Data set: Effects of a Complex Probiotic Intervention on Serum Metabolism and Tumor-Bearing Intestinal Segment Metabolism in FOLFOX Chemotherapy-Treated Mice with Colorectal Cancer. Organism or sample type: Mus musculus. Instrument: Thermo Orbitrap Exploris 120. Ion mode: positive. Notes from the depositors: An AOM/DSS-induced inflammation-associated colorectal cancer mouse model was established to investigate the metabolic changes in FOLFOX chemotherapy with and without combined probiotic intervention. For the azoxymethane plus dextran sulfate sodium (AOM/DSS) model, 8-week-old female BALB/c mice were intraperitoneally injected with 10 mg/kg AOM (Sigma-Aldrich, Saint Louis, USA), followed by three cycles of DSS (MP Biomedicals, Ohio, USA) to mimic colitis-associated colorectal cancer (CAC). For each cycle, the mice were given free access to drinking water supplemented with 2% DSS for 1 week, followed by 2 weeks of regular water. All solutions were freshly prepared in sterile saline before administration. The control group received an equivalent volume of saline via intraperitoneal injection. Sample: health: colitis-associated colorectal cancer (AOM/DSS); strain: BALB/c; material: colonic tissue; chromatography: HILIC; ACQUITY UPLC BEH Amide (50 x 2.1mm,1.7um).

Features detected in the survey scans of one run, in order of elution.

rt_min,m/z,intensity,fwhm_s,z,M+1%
3.87,219.097,2.6e6,3,-,-
3.87,295.165,2.1e6,3,1,15
3.87,266.123,1.8e6,8,1,9
3.87,402.209,1.3e6,3,-,-
3.87,72.081,1.0e6,14,-,-
3.87,156.149,5.1e5,16,-,-
3.87,245.150,4.8e5,3,-,-
3.87,441.155,4.4e5,3,-,-
3.87,502.324,4.0e5,3,-,-
3.87,235.128,3.8e5,12,-,-
3.87,241.080,2.7e5,4,-,-
3.88,276.156,1.8e6,3,-,-
3.88,270.145,1.1e6,9,1,10
3.88,401.215,9.0e5,3,-,-
3.88,91.050,8.9e5,14,-,-
3.88,370.052,7.2e5,5,-,-
3.88,417.246,6.1e5,5,-,-
3.88,330.073,5.2e5,10,-,-
3.88,129.102,4.8e5,12,-,-
3.88,419.214,4.1e5,3,-,-
3.88,347.193,3.7e5,3,-,-
3.88,107.967,3.7e5,11,-,-
3.88,164.082,3.5e5,11,-,-
3.88,172.072,3.3e5,3,-,-
3.88,128.953,2.7e5,11,-,-
3.89,272.172,1.3e6,5,-,-
3.89,413.203,7.1e5,4,1,25
3.89,392.034,5.9e5,4,-,-
3.89,316.187,4.4e5,4,-,-
3.89,360.224,3.7e5,5,-,-
3.89,288.107,3.7e5,9,-,-
3.89,319.165,3.0e5,3,-,-
3.89,227.103,2.6e5,3,-,-
3.90,114.066,2.5e6,16,1,5
3.90,256.094,2.3e6,5,1,10
3.90,272.161,1.2e6,4,-,-
3.90,165.051,1.0e6,14,-,-
3.90,140.002,5.5e5,14,-,-
3.90,222.134,5.1e5,3,-,-
3.90,375.187,4.6e5,3,-,-
3.90,313.176,4.3e5,3,-,-
3.90,315.176,3.9e5,9,-,-
3.90,436.243,3.5e5,5,2,52
3.90,236.149,3.4e5,4,-,-
3.90,496.324,2.9e5,5,-,-
3.90,192.098,2.9e5,6,-,-
3.90,232.129,2.8e5,5,-,-
3.92,269.150,1.8e6,3,-,-
3.92,235.092,1.2e6,4,-,-
3.92,316.150,9.8e5,3,-,-
3.92,198.076,5.6e5,3,-,-
3.92,206.102,4.4e5,5,-,-
3.92,203.150,3.2e5,16,-,-
3.92,324.181,3.0e5,3,-,-
3.92,176.122,3.0e5,14,-,-
3.93,205.118,2.8e6,3,-,-
3.93,282.035,2.2e6,3,-,-
3.93,217.082,1.0e6,3,-,-
3.93,347.204,8.7e5,6,-,-
3.93,304.017,7.9e5,3,-,-
3.93,298.101,6.9e5,3,-,-
3.93,298.053,6.5e5,5,-,-
3.93,188.092,5.9e5,3,-,-
3.93,389.178,5.7e5,3,-,-
3.93,474.267,5.4e5,3,-,-
3.93,249.108,4.9e5,3,-,-
3.93,247.129,4.8e5,7,-,-
3.93,284.085,4.4e5,3,-,-
3.93,388.231,4.2e5,5,-,-
3.93,298.009,4.2e5,4,-,-
3.93,377.215,3.7e5,4,-,-
3.93,70.065,3.4e5,16,-,-
3.93,403.230,3.2e5,3,-,-
3.93,300.108,3.1e5,8,-,-
3.93,319.991,2.9e5,3,-,-
3.93,361.207,2.6e5,5,-,-
3.93,317.171,2.6e5,3,-,-
3.94,241.129,2.1e6,4,1,11
3.94,290.207,2.0e6,3,1,12
3.94,243.109,1.4e6,3,-,-
3.94,342.166,1.4e6,3,1,16
3.94,262.103,8.4e5,6,-,-
3.94,343.234,7.7e5,4,-,-
3.94,369.007,7.5e5,3,-,-
3.94,272.124,6.9e5,3,-,-
3.94,244.140,5.7e5,3,-,-
3.94,227.066,5.0e5,6,-,-
3.94,598.306,4.7e5,7,2,71
3.94,347.025,4.3e5,5,-,-
3.94,374.240,4.1e5,5,-,-
3.94,325.043,3.9e5,6,-,-
3.94,411.745,3.5e5,8,-,-
3.94,384.981,3.3e5,3,-,-
3.94,221.077,3.2e5,3,-,-
3.94,381.213,3.2e5,7,-,-
3.95,306.075,2.0e6,5,1,11
3.95,286.140,1.6e6,3,-,-
3.95,300.155,1.5e6,5,1,13
3.95,249.119,1.4e6,4,-,-
3.95,349.100,1.3e6,3,-,-
3.95,401.061,1.2e6,3,-,-
3.95,177.033,1.1e6,5,-,-
3.95,355.092,1.0e6,3,-,-
3.95,345.084,9.6e5,4,-,-
3.95,417.209,9.3e5,3,-,-
3.95,391.194,7.1e5,3,-,-
3.95,331.111,6.1e5,3,-,-
3.95,312.192,6.0e5,3,-,-
3.95,231.108,5.0e5,5,-,-
3.95,341.182,4.9e5,12,-,-
3.95,309.129,4.7e5,3,-,-
3.95,181.028,4.5e5,14,-,-
3.95,322.070,4.2e5,8,-,-
3.95,347.085,4.1e5,3,-,-
3.95,204.098,3.3e5,3,-,-
3.95,188.055,3.2e5,3,-,-
3.95,377.074,3.2e5,3,-,-
3.95,361.057,3.0e5,3,-,-
3.95,217.118,2.9e5,3,-,-
3.95,323.102,2.9e5,4,-,-
3.95,351.096,2.9e5,3,-,-
3.96,447.220,2.0e6,3,1,19
3.96,343.209,1.5e6,5,1,14
3.96,303.177,1.4e6,3,-,-
3.96,302.135,7.8e5,3,-,-
3.96,289.187,7.7e5,3,-,-
3.96,280.139,7.5e5,4,-,-
3.96,110.071,6.8e5,14,-,-
3.96,271.104,6.0e5,4,-,-
3.96,191.102,4.5e5,3,-,-
3.96,373.220,4.3e5,5,-,-
3.96,329.171,4.1e5,3,-,-
3.96,418.241,3.7e5,6,-,-
3.96,209.128,3.7e5,3,-,-
3.96,210.133,3.1e5,5,-,-
3.96,191.139,2.9e5,14,-,-
3.97,262.176,2.9e6,3,-,-
3.97,229.118,1.9e6,3,1,9
3.97,303.130,1.0e6,3,-,-
3.97,317.193,1.0e6,3,-,-
3.97,367.198,8.3e5,7,1,20
3.97,227.114,5.3e5,16,-,-
3.97,247.103,4.2e5,3,-,-
3.97,245.124,4.1e5,3,-,-
3.97,1042.022,3.7e5,3,-,-
3.97,285.145,3.5e5,3,-,-
3.97,302.171,3.5e5,3,-,-
3.97,411.224,3.0e5,6,-,-
3.98,274.103,2.1e6,2,-,-
3.98,247.094,1.8e6,3,-,-
3.98,374.203,1.7e6,2,-,-
3.98,136.061,8.1e5,12,-,-
3.98,336.087,6.1e5,4,-,-
3.98,332.076,5.9e5,7,-,-
3.98,275.135,5.5e5,3,-,-
3.98,306.129,5.3e5,4,-,-
3.98,244.093,4.4e5,3,-,-
3.98,164.920,4.0e5,3,-,-
3.98,474.292,3.5e5,2,-,-
3.98,312.111,3.3e5,6,-,-
3.98,591.277,3.3e5,3,-,-
3.98,315.155,3.3e5,3,-,-
3.98,316.103,2.6e5,2,-,-
4.00,144.982,1.3e6,49,-,-
4.00,146.980,6.3e5,48,-,-
4.01,137.983,5.0e5,4,-,-
4.01,252.977,4.6e5,4,-,-
4.02,565.139,4.0e5,4,-,-
4.03,204.087,3.3e6,3,-,-
4.03,608.089,1.2e6,4,-,-
4.03,186.076,1.1e6,3,-,-
4.03,138.055,3.8e5,3,-,-
4.04,226.084,2.1e6,6,-,-
4.04,262.103,2.1e6,5,1,10
4.04,177.123,1.6e6,15,-,-
4.04,289.151,1.6e6,3,-,-
4.04,293.098,1.5e6,3,1,18
4.04,142.939,1.2e6,3,-,-
4.04,332.157,1.1e6,4,-,-
4.04,262.888,7.7e5,3,-,-
4.04,278.862,5.9e5,3,-,-
4.04,158.912,5.4e5,4,-,-
4.04,333.141,5.4e5,3,-,-
4.04,412.114,5.0e5,4,-,-
4.04,336.088,4.3e5,3,-,-
4.04,341.182,3.9e5,3,-,-
4.04,381.116,3.5e5,3,-,-
4.04,231.134,3.0e5,4,-,-
4.06,130.050,2.1e6,12,1,6
4.06,116.070,1.9e6,34,1,6
4.06,235.092,1.8e6,4,1,9
4.06,261.144,1.4e6,3,-,-
4.06,174.087,1.3e6,29,1,7
4.06,275.135,1.2e6,3,-,-
4.06,330.119,7.0e5,3,-,-
4.06,373.197,5.2e5,2,-,-
4.06,504.242,4.9e5,3,-,-
4.06,280.139,4.5e5,5,-,-
4.06,272.088,3.8e5,5,-,-
4.06,346.172,3.7e5,3,-,-
4.06,164.920,3.6e5,3,-,-
4.06,433.205,3.0e5,3,-,-
4.06,274.103,2.9e5,5,-,-
4.06,468.021,2.6e5,3,-,-
4.07,308.091,3.4e6,13,1,11
4.07,363.188,2.8e6,3,1,15
4.07,418.205,1.0e6,3,1,15
4.07,261.119,8.9e5,3,-,-
4.07,488.235,7.5e5,3,-,-
4.07,278.160,7.3e5,4,2,27
4.07,411.745,7.3e5,5,2,46
4.07,404.168,7.1e5,3,-,-
4.07,397.208,6.7e5,4,-,-
4.07,300.203,6.1e5,6,-,-
4.07,414.246,5.7e5,5,-,-
4.07,91.050,5.4e5,18,-,-
4.07,531.314,5.3e5,3,-,-
4.07,84.044,4.7e5,18,-,-
4.07,446.166,4.6e5,4,-,-
4.07,312.111,3.7e5,21,-,-
4.07,70.065,3.0e5,10,-,-
4.07,266.123,2.8e5,9,-,-
4.08,148.060,3.3e6,12,1,6
4.08,260.172,2.5e6,7,1,9
4.08,289.162,1.8e6,5,1,9
4.08,357.056,1.6e6,3,-,-
4.08,276.192,1.5e6,4,1,11
4.08,292.114,1.4e6,3,-,-
4.08,154.074,1.1e6,12,-,-
4.08,120.065,1.0e6,25,-,-
4.08,370.052,8.4e5,5,-,-
4.08,133.061,8.2e5,12,-,-
4.08,426.048,7.4e5,5,1,20
4.08,203.103,6.9e5,4,-,-
4.08,241.031,5.6e5,18,-,-
4.08,176.103,5.5e5,10,-,-
4.08,104.070,5.5e5,34,-,-
4.08,221.113,5.2e5,4,-,-
4.08,351.159,3.2e5,5,-,-
4.08,388.231,3.2e5,6,-,-
4.08,126.102,3.0e5,30,-,-
4.08,432.222,2.8e5,7,-,-
4.08,371.240,2.6e5,7,-,-
4.08,162.076,2.6e5,33,-,-
4.09,246.156,1.7e6,7,1,9
4.09,112.087,8.3e5,17,-,-
4.09,285.119,7.6e5,10,-,-
4.09,390.198,6.4e5,3,-,-
4.09,359.204,6.1e5,7,-,-
4.09,359.156,5.4e5,3,-,-
4.09,329.157,4.2e5,3,-,-
4.09,344.145,3.3e5,2,-,-
4.09,319.198,3.3e5,5,-,-
4.09,387.200,3.2e5,3,-,-
4.09,418.242,2.7e5,5,-,-
4.09,143.081,2.7e5,24,-,-
4.10,230.102,1.0e6,3,-,-
4.10,170.092,8.8e5,24,-,-
4.10,416.251,4.5e5,4,-,-
4.10,336.140,3.2e5,5,-,-
4.10,316.103,2.6e5,7,-,-
4.11,112.050,2.5e6,5,-,-
4.11,405.198,1.9e6,3,-,-
4.11,250.645,1.1e6,3,2,23
4.11,362.015,1.1e6,5,1,10
4.11,647.112,7.5e5,4,1,20
4.11,368.023,7.1e5,5,-,-
4.11,492.242,6.3e5,3,-,-
4.11,140.002,5.0e5,31,-,-
4.11,239.150,4.9e5,4,-,-
4.11,319.114,4.6e5,3,-,-
4.11,633.332,4.3e5,3,-,-
4.11,669.094,4.2e5,4,-,-
4.11,383.997,3.9e5,5,-,-
4.11,402.037,3.7e5,5,-,-
4.12,317.193,2.0e6,5,1,11
4.12,343.198,1.3e6,3,-,-
4.12,416.226,1.2e6,5,1,15
4.12,333.188,6.1e5,5,-,-
4.12,315.203,6.0e5,11,-,-
4.12,246.109,4.9e5,4,-,-
4.12,331.173,4.1e5,3,-,-
4.12,673.352,3.9e5,3,-,-
4.12,361.183,3.8e5,5,-,-
4.12,361.066,3.5e5,8,-,-
4.12,428.262,2.9e5,6,-,-
4.12,616.829,2.9e5,3,-,-
4.12,517.275,2.8e5,3,-,-
4.13,568.139,9.9e5,5,1,24
4.13,212.043,9.2e5,3,-,-
4.13,289.187,7.6e5,4,-,-
4.13,233.113,7.3e5,4,-,-
4.13,248.160,6.9e5,10,-,-
4.13,626.308,4.2e5,3,2,62
4.15,568.185,2.0e6,3,1,24
4.15,475.263,8.5e5,4,1,19
4.15,563.230,8.0e5,3,-,-
4.15,584.159,7.7e5,3,1,22
4.15,546.203,6.5e5,3,-,-
4.15,345.213,6.4e5,7,-,-
4.15,229.155,3.7e5,23,-,-
4.15,273.119,3.4e5,5,-,-
4.15,574.320,3.3e5,4,-,-
4.15,215.150,3.0e5,8,-,-
4.15,347.168,2.7e5,4,-,-
4.15,238.135,2.7e5,3,-,-
4.16,489.115,2.8e6,3,-,-
4.16,315.080,2.6e6,3,1,12
4.16,290.146,2.1e6,3,1,9
4.16,313.064,1.5e6,3,-,-
4.16,234.145,1.2e6,4,-,-
4.16,262.151,1.1e6,9,-,-
4.16,291.082,8.6e5,3,-,-
4.16,293.098,6.5e5,3,-,-
4.16,375.199,5.6e5,4,-,-
4.16,269.161,5.0e5,5,-,-
4.16,300.084,3.1e5,3,-,-
4.17,364.065,1.9e6,4,1,11
4.17,374.215,1.1e6,10,1,13
4.17,182.058,8.4e5,4,-,-
4.17,174.135,6.9e5,6,-,-
4.17,152.057,5.4e5,4,-,-
4.17,404.226,4.6e5,10,-,-
4.17,386.048,4.2e5,5,-,-
4.17,342.166,4.0e5,7,-,-
4.17,270.169,3.8e5,7,2,30
4.17,325.043,3.4e5,5,-,-
4.17,405.210,3.2e5,3,-,-
4.17,269.150,3.1e5,8,-,-
4.18,261.156,3.3e6,3,1,9
4.18,345.071,3.0e6,6,1,11
4.18,339.097,1.8e6,3,-,-
4.18,361.079,1.2e6,3,-,-
4.18,188.176,9.6e5,23,1,11
4.18,363.081,9.6e5,5,-,-
4.18,420.163,6.4e5,3,-,-
4.18,377.053,4.2e5,3,-,-
4.18,640.288,2.8e5,5,-,-
4.19,303.178,2.6e6,4,1,12
4.19,245.150,1.4e6,5,-,-
4.19,447.068,7.2e5,3,-,-
4.19,544.284,5.9e5,4,1,24
4.19,204.087,5.8e5,5,-,-
4.19,181.028,4.0e5,30,-,-
4.20,654.097,9.6e5,3,1,25
4.20,356.076,9.4e5,3,-,-
4.20,242.079,4.6e5,8,-,-
4.20,476.247,4.4e5,3,-,-
4.20,357.225,4.1e5,8,-,-
4.20,343.234,3.6e5,7,-,-
4.20,428.177,3.6e5,3,-,-
4.20,323.169,3.6e5,4,-,-
4.20,289.140,2.6e5,16,-,-
4.21,371.036,1.4e6,6,1,13
4.21,137.046,6.9e5,8,-,-
4.21,387.011,4.7e5,6,-,-
4.21,331.198,3.2e5,7,-,-
4.21,663.332,3.1e5,3,-,-
4.23,343.209,2.1e6,10,1,14
4.23,275.171,1.7e6,4,1,10
4.23,259.092,1.1e6,2,-,-
4.23,308.102,8.1e5,3,-,-
4.23,407.229,5.7e5,6,1,20
4.23,393.019,2.8e5,5,-,-
4.24,284.053,2.1e6,5,1,8
4.24,375.199,1.6e6,3,-,-
4.24,324.046,9.9e5,5,-,-
4.24,619.269,8.2e5,3,-,-
4.24,302.064,8.1e5,5,-,-
4.24,362.085,5.0e5,8,-,-
4.24,531.293,4.4e5,5,2,66
4.24,267.134,4.4e5,10,-,-
4.24,305.182,4.0e5,6,-,-
4.24,427.095,2.9e5,3,-,-
4.24,340.020,2.8e5,5,-,-
4.25,362.203,7.0e5,5,-,-
4.25,361.183,5.2e5,4,-,-
4.25,678.406,4.5e5,3,3,135
4.25,438.172,3.0e5,8,-,-
4.26,289.162,1.2e6,6,-,-
4.26,374.156,7.0e5,3,-,-
4.26,397.256,6.7e5,5,1,20
4.26,245.077,5.3e5,3,-,-
4.26,390.210,4.4e5,9,-,-
4.26,503.258,2.9e5,3,-,-
4.27,506.099,1.1e6,3,-,-
4.27,653.112,9.2e5,3,1,19
4.27,346.208,7.2e5,8,-,-
4.27,299.085,7.1e5,3,-,-
4.27,233.150,6.6e5,6,-,-
4.27,72.081,5.7e5,25,-,-
4.27,89.107,5.6e5,21,-,-
4.27,376.194,4.6e5,5,-,-
4.27,432.222,4.3e5,3,-,-
4.27,522.073,3.3e5,3,-,-
4.27,191.139,3.0e5,22,-,-
4.27,319.161,2.9e5,6,-,-
4.27,315.059,2.8e5,3,-,-
4.27,307.150,2.6e5,16,-,-
4.28,272.172,2.5e6,4,1,10
